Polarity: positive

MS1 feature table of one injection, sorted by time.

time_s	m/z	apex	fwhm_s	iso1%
1029	668.581	2.4e1	4	-
1029	544.501	2.2e1	4	-
1029	707.666	1.9e1	3	-
1029	136.025	1.5e1	7	-
1029	514.442	1.2e1	5	-
1029	628.568	4.1e1	5	-
1029	704.683	3.9e1	8	-
1029	586.532	2.7e1	10	-
1029	669.617	2.3e1	7	-
1029	639.659	2.3e1	3	-
1030	534.501	4.3e1	14	-
1030	663.657	4.1e1	9	-
1030	647.620	3.8e1	7	-
1030	577.539	3.2e1	7	-
1030	521.459	2.3e1	3	-
1030	555.568	1.9e1	4	-
1030	766.714	1.4e1	5	-
1030	767.737	9.1e0	4	-
1030	147.938	8.9e0	4	-
1030	565.551	3.8e1	10	-
1030	641.576	2.4e1	4	-
1030	760.755	2.2e1	5	-
1030	556.473	1.8e1	4	-
1030	170.098	1.3e1	11	-
1031	567.562	3.9e1	15	-
1031	672.623	3.8e1	4	-
1031	563.534	3.4e1	4	-
1031	612.641	2.2e1	5	-
1031	217.107	2.1e1	4	-
1031	527.532	1.6e1	5	-
1032	692.679	4.2e1	11	-
1032	535.498	2.8e1	3	-
1032	549.500	2.6e1	5	-
1032	685.618	2.4e1	3	-
1032	684.189	2.3e1	3	-
1032	755.688	1.3e1	4	-
1032	631.585	3.6e1	12	-
1032	657.586	3.1e1	4	-
1032	569.579	2.7e1	13	-
1033	668.644	3.9e1	3	-
1033	520.483	3.1e1	7	-
1033	665.660	3.0e1	6	-
1033	700.652	2.9e1	5	-
1033	484.484	1.8e1	8	-
1033	481.442	1.1e1	3	-
1033	171.151	8.1e0	3	-
1033	439.401	7.1e0	4	-
1033	666.678	3.7e1	7	-
1033	413.276	3.2e1	5	-
1033	716.681	3.1e1	5	-
1033	523.503	2.9e1	11	-
1033	533.480	2.5e1	6	-
1033	226.961	2.2e1	4	-
1033	542.559	1.9e1	4	-
1033	528.546	1.5e1	4	-
1033	500.511	1.0e1	5	-
1033	788.780	9.5e0	7	-
1033	430.915	6.4e0	6	-
1034	661.639	3.8e1	5	-
1034	670.619	3.6e1	8	-
1034	706.690	3.4e1	8	-
1034	546.497	2.7e1	9	-
1034	421.324	2.0e1	3	-
1034	506.456	2.0e1	4	-
1034	583.612	1.6e1	5	-
1034	583.508	1.3e1	5	-
1034	673.631	3.4e1	7	-
1034	575.524	3.2e1	5	-
1034	103.959	3.2e1	18	-
1034	613.545	2.3e1	9	-
1034	586.519	2.2e1	4	-
1034	331.200	1.1e1	3	-
1035	443.335	3.8e1	14	-
1035	702.675	3.6e1	7	-
1035	615.552	3.4e1	8	-
1035	539.526	2.9e1	13	-
1035	535.484	2.8e1	5	-
1035	600.532	2.6e1	5	-
1035	570.469	3.7e1	5	-
1035	551.525	3.0e1	12	-
1035	728.688	2.5e1	11	-
1035	129.990	2.4e1	14	-
1035	498.507	1.6e1	3	-
1035	111.020	1.5e1	11	-
1036	647.613	4.3e1	6	-
1036	685.634	2.4e1	4	-
1036	741.689	1.6e1	4	-
1036	733.703	1.6e1	4	-
1036	562.518	4.3e1	6	-
1036	623.616	4.3e1	9	-
1036	577.551	4.0e1	6	-
1036	615.534	3.8e1	4	-
1036	522.504	3.3e1	8	-
1036	549.516	2.6e1	4	-
1036	559.495	2.6e1	4	-
1036	681.655	2.3e1	6	-
1036	742.692	2.2e1	5	-
1036	698.661	1.9e1	5	-
1036	515.414	1.1e1	6	-
1037	656.615	3.5e1	7	-
